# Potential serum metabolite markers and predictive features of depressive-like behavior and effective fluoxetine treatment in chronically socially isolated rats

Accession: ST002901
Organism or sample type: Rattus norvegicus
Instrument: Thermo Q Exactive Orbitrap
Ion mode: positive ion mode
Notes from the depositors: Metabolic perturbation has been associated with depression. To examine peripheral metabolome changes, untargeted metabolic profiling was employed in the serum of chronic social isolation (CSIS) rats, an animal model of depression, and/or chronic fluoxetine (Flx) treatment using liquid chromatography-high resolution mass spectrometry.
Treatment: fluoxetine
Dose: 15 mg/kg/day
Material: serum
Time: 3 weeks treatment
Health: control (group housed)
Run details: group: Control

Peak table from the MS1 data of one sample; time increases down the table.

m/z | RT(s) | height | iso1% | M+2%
176.113 | 1127 | 2.5e4 | - | -
241.093 | 1127 | 2.2e4 | - | -
184.144 | 1127 | 2.1e4 | - | -
238.118 | 1127 | 2.1e4 | - | -
192.101 | 1127 | 2.0e4 | - | -
236.164 | 1127 | 2.0e4 | - | -
170.081 | 1127 | 1.9e4 | - | -
406.328 | 1127 | 1.9e4 | - | -
71.013 | 1127 | 1.8e4 | - | -
126.102 | 1130 | 5.8e5 | 5 | 22
144.982 | 1130 | 5.4e5 | - | -
109.076 | 1130 | 1.4e5 | - | -
328.320 | 1130 | 7.0e4 | - | -
100.072 | 1130 | 5.5e4 | - | -
165.010 | 1130 | 4.0e4 | - | -
235.089 | 1130 | 3.1e4 | - | -
270.977 | 1130 | 3.1e4 | - | -
182.009 | 1130 | 2.9e4 | - | -
83.043 | 1130 | 2.2e4 | - | -
148.993 | 1130 | 2.0e4 | - | -
72.081 | 1134 | 4.5e5 | - | -
152.081 | 1134 | 1.8e4 | - | -
90.091 | 1137 | 7.5e5 | - | -
74.060 | 1137 | 5.8e5 | - | -
130.159 | 1137 | 5.7e5 | - | -
114.066 | 1137 | 5.4e5 | - | -
117.138 | 1137 | 3.2e5 | 7 | -
102.055 | 1137 | 2.8e5 | - | -
124.089 | 1137 | 2.3e5 | - | -
90.976 | 1137 | 2.0e5 | - | -
88.112 | 1137 | 1.7e5 | - | -
70.065 | 1137 | 1.5e5 | - | -
125.107 | 1137 | 1.3e5 | - | -
226.951 | 1137 | 1.0e5 | - | -
238.086 | 1137 | 8.7e4 | - | -
158.964 | 1137 | 8.0e4 | - | -
126.055 | 1137 | 7.9e4 | - | -
89.079 | 1137 | 5.2e4 | - | -
228.232 | 1137 | 4.9e4 | - | -
238.082 | 1137 | 3.4e4 | - | -
